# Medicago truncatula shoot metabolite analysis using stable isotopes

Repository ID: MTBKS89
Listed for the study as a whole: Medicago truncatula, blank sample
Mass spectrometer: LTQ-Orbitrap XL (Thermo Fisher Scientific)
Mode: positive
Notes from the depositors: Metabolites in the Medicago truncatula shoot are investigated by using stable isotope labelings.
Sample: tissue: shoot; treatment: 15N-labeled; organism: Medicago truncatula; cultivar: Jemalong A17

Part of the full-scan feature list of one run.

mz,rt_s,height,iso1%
421.169,910,3.5e5,19
166.092,910,3.1e5,-
166.080,910,2.8e5,-
331.166,910,2.7e5,-
536.186,910,2.4e5,38
166.096,910,1.9e5,-
166.076,910,1.8e5,-
166.077,910,1.8e5,-
166.094,910,1.6e5,-
166.093,910,1.5e5,-
413.184,910,1.5e5,-
557.361,910,1.4e5,44
250.039,910,1.3e5,-
370.110,910,1.3e5,-
371.107,910,1.1e5,-
535.189,910,1.1e5,-
166.100,910,1.1e5,-
121.084,911,6.8e5,-
323.088,911,6.0e5,15
488.167,911,2.6e5,-
167.080,913,3.6e5,11
455.169,913,1.8e5,22
548.248,913,1.7e5,46
345.070,913,1.4e5,-
454.171,913,1.2e5,-
521.227,915,1.6e5,-
522.224,915,1.3e5,-
404.153,915,1.2e5,-
382.171,916,3.3e5,-
311.074,916,2.6e5,13
231.050,916,2.3e5,-
277.092,916,2.0e5,-
340.161,916,1.7e5,-
383.168,916,1.4e5,-
356.147,918,5.2e5,15
187.542,918,2.8e5,18
334.150,918,2.7e5,15
127.039,918,2.2e5,-
342.213,918,1.8e5,-
314.181,918,1.3e5,11
377.132,918,1.3e5,17
230.139,921,1.7e5,-
235.144,923,2.5e5,10
398.203,923,1.8e5,15
281.107,923,1.5e5,-
240.181,925,4.0e5,11
221.128,925,2.4e5,8
195.123,925,2.3e5,9
222.074,925,2.0e5,-
209.092,925,1.8e5,-
223.071,925,1.4e5,-
386.166,925,1.4e5,15
513.167,927,2.7e5,25
392.102,927,1.5e5,-
512.169,927,1.4e5,-
344.138,929,4.0e5,13
237.087,929,2.2e5,14
349.093,931,2.6e5,-
389.101,931,1.9e5,-
127.052,931,1.6e5,-
388.104,931,1.4e5,-
387.107,931,1.1e5,-
167.013,933,3.8e5,-
125.986,933,2.9e5,-
320.109,936,2.7e5,13
321.106,936,1.6e5,-
369.124,936,1.1e5,-
377.133,937,3.0e5,-
378.130,937,1.7e5,-
379.127,937,1.6e5,-
337.140,937,1.1e5,-
227.103,939,1.7e5,-
229.097,939,1.5e5,-
342.176,939,1.3e5,-
312.166,941,1.9e5,-
336.142,943,6.3e5,15
319.137,943,6.2e5,11
243.097,943,5.3e5,10
341.098,943,4.9e5,16
342.213,943,4.8e5,16
157.063,943,4.4e5,7
314.181,943,4.1e5,13
242.100,943,3.8e5,9
301.056,943,3.4e5,12
297.155,943,2.3e5,11
199.548,943,2.1e5,15
462.208,943,2.1e5,-
463.206,943,1.6e5,-
266.173,943,1.6e5,-
340.101,943,1.4e5,16
335.145,943,1.4e5,-
265.176,943,1.2e5,-
135.102,943,1.2e5,-
156.066,943,1.1e5,-
307.093,945,5.3e5,14
336.093,945,2.9e5,12
341.048,945,1.8e5,12
222.089,947,6.4e5,12
433.184,947,1.4e5,-
243.074,947,1.2e5,-
356.156,948,2.0e5,-
339.129,948,1.5e5,-
321.118,948,1.2e5,-
361.111,948,1.2e5,15
446.260,948,1.1e5,-
282.147,950,6.9e5,17
281.150,950,1.7e5,-
471.112,952,2.5e5,22
298.150,952,1.7e5,10
244.042,952,1.1e5,19
331.103,952,1.1e5,19
235.144,956,1.9e5,-
205.133,956,1.9e5,-
191.118,956,1.2e5,-
221.079,958,5.0e5,6
220.082,958,4.3e5,8
326.145,958,1.8e5,13
317.082,958,1.1e5,-
158.557,960,2.9e5,23
746.236,960,2.7e5,32
266.142,960,1.4e5,-
279.988,960,1.1e5,-
374.170,962,7.3e5,33
179.071,962,4.8e5,15
254.160,962,4.7e5,10
321.086,962,4.2e5,12
163.060,962,3.8e5,-
318.155,962,3.4e5,15
557.213,962,3.2e5,29
167.563,962,3.0e5,16
495.242,962,2.9e5,-
237.134,962,2.7e5,-
289.126,962,2.7e5,-
219.123,962,2.1e5,-
312.202,962,2.0e5,-
139.531,962,2.0e5,-
282.192,962,1.8e5,-
267.144,962,1.6e5,-
526.172,962,1.6e5,-
145.050,962,1.5e5,-
574.203,962,1.3e5,-
130.526,962,1.3e5,-
325.186,962,1.2e5,12
327.103,962,1.1e5,-
356.156,966,5.0e5,14
159.078,966,3.4e5,-
361.111,966,2.0e5,14
321.119,966,1.6e5,17
135.102,968,2.3e5,-
339.129,968,1.9e5,11
243.183,968,1.1e5,-
400.182,968,1.1e5,-
228.123,970,2.7e5,7
424.255,970,1.6e5,-
229.120,970,1.3e5,-
459.136,970,1.2e5,17
457.142,970,1.1e5,-
168.055,972,5.3e5,17
316.128,973,2.4e5,-
615.285,973,1.9e5,-
321.113,973,1.2e5,16
414.084,974,3.6e5,16
335.111,974,2.9e5,13
381.108,974,2.5e5,14
315.179,974,2.4e5,-
370.244,974,1.6e5,15
263.139,974,1.5e5,-
710.231,974,1.2e5,-
610.329,974,1.1e5,-
368.156,978,1.2e5,18
204.136,979,3.9e5,11
203.139,979,2.0e5,9
195.088,981,5.5e5,-
337.090,981,1.3e5,14
428.140,983,1.7e5,16
355.129,983,1.3e5,19
281.160,985,1.1e5,-
221.139,987,1.3e5,-
443.162,990,2.6e5,-
445.156,990,2.3e5,20
442.165,990,1.9e5,-
444.159,990,1.7e5,-
229.048,990,1.3e5,-
356.156,994,6.7e5,14
340.114,994,3.8e5,13
305.077,994,3.4e5,14
321.118,994,3.2e5,15
323.088,994,3.1e5,15
361.111,994,3.1e5,13
303.108,994,2.3e5,14
345.070,994,1.7e5,15
339.129,994,1.4e5,12
453.197,994,1.2e5,-
375.126,996,2.4e5,-
335.134,996,1.3e5,15
231.050,996,1.1e5,-
331.100,999,5.6e5,12
195.088,999,5.0e5,-
249.061,999,4.1e5,9
309.118,999,2.2e5,12
354.176,999,1.6e5,-
215.063,999,1.3e5,-
393.071,999,1.1e5,-
171.149,1003,3.9e5,-
167.013,1003,3.8e5,-
102.034,1003,3.2e5,-
125.986,1003,2.9e5,-
158.003,1003,2.5e5,5
231.149,1005,1.4e5,14
167.084,1008,3.2e5,-
370.171,1008,2.3e5,14
184.003,1008,1.4e5,-
291.083,1008,1.2e5,-
233.165,1008,1.1e5,-
284.207,1010,6.0e5,12
336.093,1010,3.7e5,14
319.066,1010,2.1e5,13
239.149,1010,2.0e5,10
341.048,1010,1.6e5,-
368.156,1010,1.3e5,13
256.176,1010,1.3e5,-
324.202,1012,1.3e5,-
524.144,1014,6.4e5,21
325.150,1016,6.7e5,16
163.097,1016,5.4e5,-
202.565,1016,4.5e5,15
191.057,1016,2.9e5,13
666.319,1016,2.6e5,-
409.102,1016,2.4e5,16
370.208,1016,1.9e5,-
117.091,1016,1.8e5,-
369.114,1016,1.7e5,12
344.123,1016,1.6e5,-
671.274,1016,1.5e5,-
376.179,1016,1.3e5,23
416.374,1016,1.2e5,-
383.155,1018,3.7e5,19
386.203,1018,3.3e5,19
405.137,1018,2.7e5,15
400.182,1018,1.8e5,17
339.155,1020,1.4e5,19
298.186,1022,1.5e5,-
379.150,1022,1.2e5,-
303.082,1025,3.5e5,-
302.085,1025,2.5e5,-
166.086,1025,2.2e5,-
357.108,1027,6.4e5,16
356.111,1027,3.7e5,17
355.114,1027,3.4e5,15
379.090,1027,1.5e5,-
195.088,1029,5.1e5,-
235.095,1029,4.2e5,-
339.202,1029,2.2e5,15
234.097,1029,1.9e5,-
281.160,1029,1.7e5,-
411.187,1029,1.7e5,19
303.142,1029,1.1e5,-
353.135,1031,5.9e5,17
389.121,1031,5.5e5,16
354.132,1031,3.4e5,16
335.124,1031,1.6e5,-
424.182,1031,1.6e5,-
419.119,1031,1.2e5,-
375.117,1031,1.2e5,-
229.048,1033,6.1e5,8
171.149,1033,4.1e5,-
228.051,1033,2.1e5,-
394.135,1035,2.7e5,14
309.163,1037,3.0e5,13
307.169,1037,2.2e5,-
308.166,1037,1.7e5,16
338.218,1039,7.2e5,16
310.187,1039,2.9e5,12
315.142,1039,2.4e5,15
113.096,1039,1.9e5,-
249.061,1039,1.8e5,-
419.153,1039,1.4e5,18
623.253,1039,1.3e5,-
641.188,1039,1.1e5,-
482.148,1040,6.5e5,39
655.177,1040,5.3e5,22
127.039,1040,4.9e5,-
617.230,1040,4.5e5,26
273.097,1040,4.3e5,13
183.042,1040,3.2e5,15
327.142,1040,3.1e5,-
636.203,1040,3.1e5,59
347.065,1040,2.8e5,12
393.071,1040,2.6e5,16
347.074,1040,2.4e5,11
557.172,1040,2.4e5,-
539.162,1040,2.3e5,-
963.288,1040,2.3e5,45
661.194,1040,2.1e5,31
397.171,1040,2.0e5,15
414.198,1040,1.9e5,16
353.083,1040,1.4e5,-
479.104,1040,1.3e5,-
599.219,1040,1.3e5,-
379.082,1040,1.1e5,-
493.156,1042,1.5e5,20
283.095,1042,1.1e5,-
247.093,1044,2.3e5,-
295.176,1044,2.2e5,13
268.082,1044,1.6e5,-
248.090,1044,1.4e5,-
115.112,1044,1.3e5,-
317.158,1044,1.2e5,-
340.233,1044,1.1e5,-
223.133,1046,1.3e5,-
422.239,1048,2.1e5,20
361.111,1050,4.0e5,14
167.013,1050,4.0e5,-
511.183,1050,2.5e5,-
384.187,1050,2.5e5,28
424.255,1050,2.3e5,20
407.228,1050,2.1e5,18
281.107,1050,1.9e5,20
512.180,1050,1.8e5,-
510.186,1050,1.4e5,-
318.155,1050,1.4e5,-
429.210,1050,1.3e5,-
513.177,1050,1.2e5,19
303.108,1050,1.2e5,-
339.129,1050,1.2e5,-
171.149,1052,3.9e5,-
195.088,1055,5.0e5,-
184.003,1055,1.3e5,-
132.004,1057,1.4e5,-
204.065,1058,2.0e5,-
303.121,1058,1.2e5,-
302.124,1058,1.1e5,-
186.957,1060,6.0e5,-
349.119,1060,4.3e5,13
158.962,1060,3.4e5,-
391.158,1060,3.2e5,15
345.131,1060,2.5e5,20
348.122,1060,2.2e5,-
213.128,1060,1.6e5,-
295.103,1060,1.3e5,-
346.128,1060,1.2e5,28
199.988,1060,1.2e5,-
555.204,1061,5.1e5,-
233.165,1061,4.3e5,12
167.013,1061,4.2e5,6
574.263,1061,3.7e5,-
554.207,1061,3.0e5,-
543.220,1061,2.3e5,-
557.198,1061,2.1e5,26
512.188,1061,1.4e5,-
697.273,1061,1.2e5,-
553.210,1061,1.2e5,-
232.168,1061,1.2e5,-
125.986,1062,3.0e5,-
207.086,1062,2.9e5,-
556.200,1062,2.4e5,-
132.081,1062,1.5e5,-
545.214,1062,1.5e5,-
207.079,1062,1.1e5,-
609.303,1062,1.1e5,-
146.060,1063,4.8e5,10
147.057,1063,2.8e5,8
207.083,1063,2.3e5,-
289.050,1063,2.2e5,12
144.081,1063,1.9e5,-
159.092,1063,1.6e5,-
161.086,1063,1.2e5,-
653.219,1063,1.1e5,-
207.088,1065,4.2e5,-
207.087,1065,1.9e5,-
567.256,1065,1.5e5,35
207.084,1065,1.1e5,-
601.261,1066,5.2e5,23
205.094,1066,4.4e5,-
205.108,1066,1.5e5,-
602.257,1066,1.3e5,-
207.080,1066,1.2e5,-
387.163,1067,6.4e5,19
379.160,1067,3.1e5,14
202.068,1067,2.5e5,27
419.153,1067,2.3e5,-
283.134,1067,1.8e5,12
623.210,1067,1.4e5,-
410.239,1067,1.4e5,-
185.118,1067,1.3e5,-
167.107,1067,1.2e5,-
203.128,1067,1.1e5,-
282.137,1067,1.1e5,-
593.199,1067,1.1e5,-
365.181,1067,1.1e5,-
135.102,1069,5.1e5,7
414.198,1069,3.6e5,15
397.171,1069,2.6e5,16
436.146,1069,2.2e5,-
180.160,1069,2.0e5,9
406.135,1072,4.5e5,16
411.090,1072,1.4e5,19
430.138,1072,1.4e5,-
264.108,1073,3.3e5,-
265.105,1073,2.2e5,11
